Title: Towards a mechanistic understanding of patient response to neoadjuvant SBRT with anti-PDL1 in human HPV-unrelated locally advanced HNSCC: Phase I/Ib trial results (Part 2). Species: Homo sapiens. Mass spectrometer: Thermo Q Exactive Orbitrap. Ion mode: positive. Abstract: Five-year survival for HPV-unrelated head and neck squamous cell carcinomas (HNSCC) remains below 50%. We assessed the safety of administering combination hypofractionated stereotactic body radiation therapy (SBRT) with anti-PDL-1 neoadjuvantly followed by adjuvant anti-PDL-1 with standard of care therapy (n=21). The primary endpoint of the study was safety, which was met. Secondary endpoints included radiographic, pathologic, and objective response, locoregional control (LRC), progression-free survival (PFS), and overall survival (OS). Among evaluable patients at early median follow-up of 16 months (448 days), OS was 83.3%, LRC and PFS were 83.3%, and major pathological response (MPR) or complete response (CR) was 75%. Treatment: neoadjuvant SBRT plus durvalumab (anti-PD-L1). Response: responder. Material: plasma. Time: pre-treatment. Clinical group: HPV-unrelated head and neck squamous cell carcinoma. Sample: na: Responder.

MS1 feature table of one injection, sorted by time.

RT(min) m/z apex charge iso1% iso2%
0.60 231.065 2.3e5 - - -
0.60 70.511 1.2e5 - - -
0.60 81.016 1.2e5 - - -
0.60 71.011 1.1e5 - - -
0.61 284.937 2.9e5 - - -
0.61 318.937 2.7e5 - - -
0.61 278.892 2.7e5 - - -
0.61 300.915 2.4e5 - - -
0.61 826.803 4.4e5 - - -
0.61 674.851 4.1e5 - - -
0.61 606.864 3.8e5 - - -
0.61 616.824 3.6e5 - - -
0.61 684.812 3.3e5 - - -
0.61 742.838 3.1e5 - - -
0.61 177.996 2.6e5 - - -
0.61 203.223 2.3e5 - - -
0.61 810.826 2.3e5 - - -
0.61 224.927 2.1e5 - - -
0.61 146.165 2.0e5 - - -
0.61 139.497 1.9e5 - - -
0.61 253.047 1.8e5 - - -
0.61 109.978 1.8e5 - - -
0.61 118.984 1.7e5 - - -
0.61 321.034 1.6e5 - - -
0.61 307.019 1.4e5 - - -
0.61 239.031 1.4e5 - - -
0.61 268.961 9.6e4 - - -
0.62 372.883 2.4e5 - - -
0.62 292.914 2.3e5 - - -
0.62 508.857 2.1e5 - - -
0.62 239.089 1.6e5 - - -
0.62 389.022 1.5e5 - - -
0.62 482.855 1.2e5 - - -
0.62 154.907 1.1e5 - - -
0.62 182.902 9.7e4 - - -
0.62 261.961 4.5e5 - - -
0.62 440.870 3.9e5 - - -
0.62 968.795 3.8e5 - - -
0.62 130.492 3.3e5 - - -
0.62 173.078 3.1e5 - - -
0.62 748.855 2.6e5 - - -
0.62 884.830 2.3e5 - - -
0.62 576.844 2.2e5 - - -
0.62 730.839 2.1e5 - - -
0.62 563.879 2.0e5 - - -
0.62 644.833 1.7e5 - - -
0.62 129.052 1.7e5 - - -
0.62 307.893 1.5e5 - - -
0.62 157.083 1.4e5 - - -
0.62 306.894 1.4e5 - - -
0.63 105.042 3.7e5 - - -
0.63 259.064 3.7e5 - - -
0.63 869.823 3.4e5 - - -
0.63 463.025 3.2e5 - - -
0.63 835.829 3.1e5 - - -
0.63 395.038 2.9e5 - - -
0.63 245.048 2.9e5 - - -
0.63 816.843 2.7e5 - - -
0.63 903.817 2.6e5 - - -
0.63 381.022 2.5e5 - - -
0.63 599.000 2.1e5 - - -
0.63 673.848 2.1e5 - - -
0.63 584.985 2.0e5 - - -
0.63 707.841 1.9e5 - - -
0.63 83.021 1.5e5 - - -
0.63 82.026 1.5e5 - - -
0.63 474.940 1.1e5 - - -
0.63 666.987 1.1e5 - - -
0.63 317.115 1.1e5 - - -
0.63 812.830 3.8e5 - - -
0.63 635.377 3.3e5 - - -
0.63 161.128 3.2e5 - - -
0.63 449.010 3.0e5 - - -
0.63 531.013 3.0e5 - - -
0.63 608.868 2.8e5 - - -
0.63 737.359 2.7e5 - - -
0.63 336.015 2.6e5 - - -
0.63 516.997 2.5e5 - - -
0.63 263.013 2.4e5 - - -
0.63 532.894 2.1e5 - - -
0.63 193.131 1.2e5 - - -
0.63 406.952 1.1e5 - - -
0.63 181.083 1.1e5 - - -
0.63 320.034 9.4e4 - - -
0.64 765.836 4.4e5 - - -
0.64 436.879 3.9e5 - - -
0.64 170.092 1.9e5 - - -
0.64 188.176 2.9e5 - - -
0.64 122.924 2.6e5 - - -
0.64 186.912 2.4e5 - - -
0.64 306.976 1.4e5 - - -
0.64 189.134 1.3e5 - - -
0.64 84.911 9.0e4 - - -
0.65 540.792 3.4e5 - - -
0.65 112.896 2.4e5 - - -
0.65 121.974 2.0e5 - - -
0.65 244.870 1.9e5 - - -
0.66 298.052 2.3e5 - - -
0.66 308.954 4.3e5 - - -
0.66 366.913 4.2e5 - - -
0.66 152.032 3.7e5 - - -
0.66 212.839 3.0e5 - - -
0.66 163.110 3.0e5 - - -
0.66 250.996 2.9e5 - - -
0.66 155.043 2.9e5 - - -
0.66 214.836 2.8e5 - - -
0.66 220.066 2.7e5 - - -
0.66 133.061 2.5e5 - - -
0.66 115.063 1.7e5 - - -
0.66 227.944 1.6e5 - - -
0.66 207.972 1.0e5 - - -
0.66 265.930 9.2e4 - - -
0.67 244.079 4.4e5 - - -
0.67 494.842 3.9e5 - - -
0.67 79.042 3.1e5 - - -
0.67 282.844 3.0e5 - - -
0.67 224.885 2.6e5 - - -
0.67 338.805 2.1e5 - - -
0.67 365.105 7.1e4 - - -
0.67 201.984 1.2e5 - - -
0.68 276.118 3.0e5 - - -
0.68 117.067 1.9e5 - - -
0.68 813.079 4.5e5 - - -
0.68 85.028 4.3e5 - - -
0.68 121.966 4.2e5 - - -
0.68 158.117 4.0e5 - - -
0.68 153.139 3.9e5 - - -
0.68 192.159 3.6e5 - - -
0.68 194.117 3.5e5 - - -
0.68 218.059 3.5e5 - - -
0.68 258.109 3.3e5 - - -
0.68 315.080 3.2e5 - - -
0.68 68.997 3.1e5 - - -
0.68 267.058 2.9e5 - - -
0.68 88.112 2.9e5 - - -
0.68 103.955 2.8e5 - - -
0.68 119.083 2.6e5 - - -
0.68 88.039 2.5e5 - - -
0.68 134.027 2.2e5 - - -
0.68 201.030 2.1e5 - - -
0.68 244.154 1.9e5 - - -
0.68 719.026 1.5e5 - - -
0.68 676.971 1.5e5 - - -
0.69 232.154 4.4e5 - - -
0.69 189.123 4.2e5 - - -
0.69 192.033 4.1e5 - - -
0.69 463.960 3.9e5 - - -
0.69 159.028 3.4e5 - - -
0.69 637.017 3.3e5 - - -
0.69 110.071 3.3e5 - - -
0.69 148.043 3.2e5 - - -
0.69 527.002 2.9e5 - - -
0.69 171.029 2.9e5 - - -
0.69 103.054 2.8e5 - - -
0.69 446.002 2.5e5 - - -
0.69 655.987 2.4e5 - - -
0.69 200.128 2.0e5 - - -
0.69 171.076 1.9e5 - - -
0.69 638.499 1.9e5 - - -
0.69 111.005 1.9e5 - - -
0.69 677.969 1.8e5 - - -
0.69 249.053 1.8e5 - - -
0.69 69.045 1.7e5 - - -
0.69 149.060 1.6e5 - - -
0.69 144.081 1.6e5 - - -
0.69 328.983 1.5e5 - - -
0.69 131.049 1.3e5 - - -
0.69 69.070 1.1e5 - - -
0.69 114.055 8.0e4 - - -
0.69 423.006 3.5e5 - - -
0.69 763.827 2.2e5 - - -
0.69 143.034 1.9e5 - - -
0.69 495.930 1.5e5 - - -
0.69 103.050 1.5e5 - - -
0.69 393.982 1.4e5 - - -
0.69 283.263 1.1e5 - - -
0.69 134.045 8.9e4 - - -
0.70 673.849 3.9e5 - - -
0.70 157.021 3.5e5 - - -
0.70 818.866 3.4e5 - - -
0.70 287.980 3.4e5 - - -
0.70 462.962 3.0e5 - - -
0.70 733.834 2.7e5 - - -
0.70 332.004 2.6e5 - - -
0.70 278.024 2.6e5 - - -
0.70 654.989 2.1e5 - - -
0.70 415.964 1.8e5 - - -
0.70 335.977 1.3e5 - - -
0.70 689.808 3.1e5 - - -
0.70 90.507 9.5e4 - - -
0.71 125.986 2.2e5 - - -
0.71 677.785 2.1e5 - - -
0.71 431.001 1.1e5 - - -
0.71 307.910 8.7e4 - - -
0.71 844.753 8.6e4 - - -
0.71 782.827 5.2e4 - - -
0.71 316.938 4.6e5 - - -
0.71 167.013 4.4e5 - - -
0.71 174.957 3.2e5 - - -
0.71 94.045 2.8e5 - - -
0.71 336.944 2.5e5 - - -
0.71 139.018 1.7e5 - - -
0.71 274.954 1.7e5 - - -
0.71 191.040 1.6e5 - - -
0.71 318.935 1.4e5 - - -
0.71 894.730 1.4e5 - - -
0.71 227.079 1.3e5 - - -
0.71 97.991 1.2e5 - - -
0.71 306.912 1.2e5 - - -
0.71 378.938 1.1e5 - - -
0.71 213.983 9.3e4 - - -
0.71 151.048 9.1e4 - - -
0.71 85.078 6.0e4 - - -
0.71 196.091 4.8e4 - - -
0.71 112.519 4.4e4 - - -
0.72 716.699 4.3e5 1 25 33
0.72 164.930 3.7e5 - - -
0.72 111.039 2.6e5 - - -
0.72 122.547 2.4e5 - - -
0.72 138.906 2.2e5 - - -
0.72 756.717 2.0e5 - - -
0.72 131.534 1.9e5 - - -
0.72 215.983 1.6e5 - - -
0.72 140.903 1.3e5 - - -
0.72 176.953 1.1e5 - - -
0.72 96.922 1.0e5 - - -
0.72 156.984 9.4e4 - - -
0.72 124.897 6.5e4 - - -
0.72 304.024 6.0e4 - - -
0.72 292.913 5.2e4 - - -
0.72 87.044 4.4e4 - - -
0.72 760.675 7.3e4 - - -
0.73 698.729 6.5e4 - - -
0.73 187.050 4.1e4 - - -
0.74 638.763 4.1e5 - - -
0.74 687.829 2.0e5 - - -
0.74 539.868 1.8e5 - - -
0.74 657.819 1.4e5 - - -
0.74 367.892 1.2e5 - - -
0.74 102.535 7.6e4 - - -
0.74 707.669 6.9e4 - - -
0.74 158.154 6.7e4 - - -
0.74 375.878 6.1e4 - - -
0.74 167.047 5.7e4 - - -
0.74 131.010 5.2e4 - - -
0.74 132.048 4.3e4 - - -
0.74 75.044 4.2e4 - - -
0.74 243.099 3.7e4 - - -
0.74 219.975 3.2e4 - - -
0.74 140.011 4.2e5 - - -
0.74 192.053 2.8e5 - - -
0.74 655.801 2.0e5 - - -
0.74 748.698 1.2e5 1 59 42
0.74 673.813 1.1e5 - - -
0.74 219.040 8.4e4 - - -
0.74 189.066 7.7e4 - - -
0.74 487.871 7.2e4 - - -
0.74 376.878 5.3e4 - - -
0.74 541.864 4.7e4 - - -
0.74 148.043 4.6e4 - - -
0.75 806.802 9.4e4 - - -
0.75 342.957 8.8e4 - - -
0.75 148.039 7.8e4 - - -
0.75 444.852 6.3e4 - - -
0.75 762.672 4.5e4 - - -
0.75 195.088 4.3e4 - - -
0.75 122.060 3.3e4 - - -
0.75 377.377 1.5e5 - - -
0.75 863.721 9.2e4 1 59 -
0.75 75.080 8.3e4 - - -
0.75 862.722 8.1e4 - - -
0.75 112.519 6.0e4 - - -
0.75 317.948 4.8e4 - - -
0.75 895.690 4.3e4 - - -
0.75 127.075 4.3e4 - - -
0.75 85.763 4.2e4 - - -
0.76 75.063 1.9e5 - - -
0.76 84.057 1.2e5 - - -
0.76 122.547 1.1e5 - - -
0.76 218.023 5.3e4 - - -
0.76 81.045 4.1e4 - - -
0.76 99.531 1.6e5 - - -
0.76 174.953 6.6e4 - - -
0.76 187.931 6.6e4 - - -
0.76 98.096 4.7e4 - - -
0.76 240.008 4.5e4 - - -
0.76 354.285 3.6e4 - - -
0.76 719.855 3.3e4 - - -
0.77 216.981 4.5e5 - - -
0.77 172.956 2.7e5 - - -
0.77 262.997 2.3e5 - - -
0.77 172.004 1.6e5 - - -
0.77 218.978 1.5e5 - - -
0.77 97.076 1.4e5 - - -
0.77 169.006 1.3e5 - - -
0.77 82.537 1.3e5 - - -
0.77 237.955 1.2e5 - - -
0.77 108.023 1.1e5 - - -
0.77 313.034 1.1e5 - - -
0.77 236.957 8.0e4 - - -
0.77 348.936 7.9e4 - - -
0.77 217.979 7.3e4 - - -
0.77 112.519 7.2e4 - - -
0.77 295.024 6.7e4 - - -
0.77 347.939 5.2e4 - - -
0.77 110.071 3.3e4 - - -
0.77 741.010 3.3e4 - - -
0.77 190.050 3.2e4 - - -
0.77 134.928 5.3e4 - - -
0.77 318.013 5.0e4 - - -
0.77 131.930 3.8e4 - - -
0.77 297.056 3.7e4 - - -
0.77 207.981 3.7e4 - - -
0.78 272.007 2.1e5 - - -
0.78 665.016 6.2e4 - - -
0.78 249.018 4.1e4 - - -
0.79 463.960 3.6e5 - - -
0.79 462.962 3.5e5 - - -
0.79 150.058 3.4e5 - - -
0.79 643.034 3.3e5 1 17 -
0.79 423.007 2.9e5 - - -
0.79 177.102 2.6e5 - - -
0.79 177.952 2.6e5 - - -
0.79 655.988 2.0e5 1 34 -
0.79 473.949 1.9e5 - - -
0.79 621.053 1.9e5 - - -
0.79 181.014 1.8e5 - - -
0.79 795.850 1.8e5 - - -
0.79 333.001 1.6e5 - - -
0.79 125.986 1.5e5 - - -
0.79 460.961 1.5e5 - - -
0.79 464.956 1.5e5 - - -
0.79 495.930 1.4e5 - - -
0.79 322.949 1.4e5 - - -
0.79 763.828 1.3e5 - - -
0.79 654.989 1.3e5 - - -
0.79 527.003 1.1e5 - - -
0.79 455.959 1.1e5 - - -
0.79 387.957 1.0e5 - - -
0.79 281.008 7.9e4 - - -
0.79 652.988 7.9e4 - - -
0.79 623.027 7.1e4 - - -
0.79 677.971 7.0e4 - - -
0.79 637.016 6.8e4 - - -
0.79 381.985 6.3e4 - - -
0.79 645.818 6.2e4 - - -
0.79 145.990 6.2e4 - - -
0.79 282.930 5.8e4 - - -
0.79 283.919 5.8e4 - - -
0.79 835.059 5.6e4 - - -
0.79 141.989 5.3e4 - - -
0.79 676.972 4.7e4 - - -
0.79 111.092 4.3e4 - - -
0.79 181.049 4.2e4 - - -
0.79 245.980 4.2e4 - - -
0.79 113.107 4.1e4 - - -
0.79 114.017 3.8e4 - - -
0.79 689.844 1.1e5 - - -
0.79 157.021 9.7e4 - - -
0.79 152.995 3.6e4 - - -
0.79 138.995 3.6e4 - - -
0.79 389.952 3.5e4 - - -
0.79 199.180 3.5e4 - - -
0.80 106.520 7.9e4 - - -
0.80 145.097 5.5e4 - - -
0.80 193.965 4.1e4 - - -
0.80 117.102 3.1e5 - - -
0.80 135.003 1.9e5 - - -
0.80 99.092 1.1e5 - - -
0.80 106.086 1.1e5 - - -
0.80 115.087 1.0e5 - - -
0.80 210.009 9.2e4 - - -
0.80 107.019 8.5e4 - - -
0.80 183.010 7.6e4 - - -
0.80 183.020 6.0e4 - - -
0.80 110.522 5.1e4 - - -
0.80 165.983 4.7e4 - - -
0.80 153.993 3.7e4 - - -
0.80 321.998 3.1e4 - - -
0.80 97.514 2.8e4 - - -
0.81 76.076 4.4e5 - - -
0.81 140.996 2.6e5 - - -
0.81 134.039 1.7e5 - - -
0.81 450.959 1.5e5 - - -
0.81 72.044 6.3e4 - - -
0.81 277.972 6.2e4 - - -
0.81 342.029 5.8e4 - - -
0.81 129.102 5.0e4 - - -
0.81 171.006 5.0e4 - - -
0.81 346.930 4.4e4 - - -
0.81 186.993 3.9e4 - - -
0.81 195.088 3.6e4 - - -
0.81 162.034 3.5e4 - - -
0.81 211.008 3.4e4 - - -
0.81 315.079 1.5e5 - - -
0.81 127.979 1.3e5 - - -
0.81 388.954 1.2e5 - - -
0.81 130.978 1.1e5 - - -
0.81 142.991 1.1e5 - - -
0.81 459.953 9.0e4 - - -
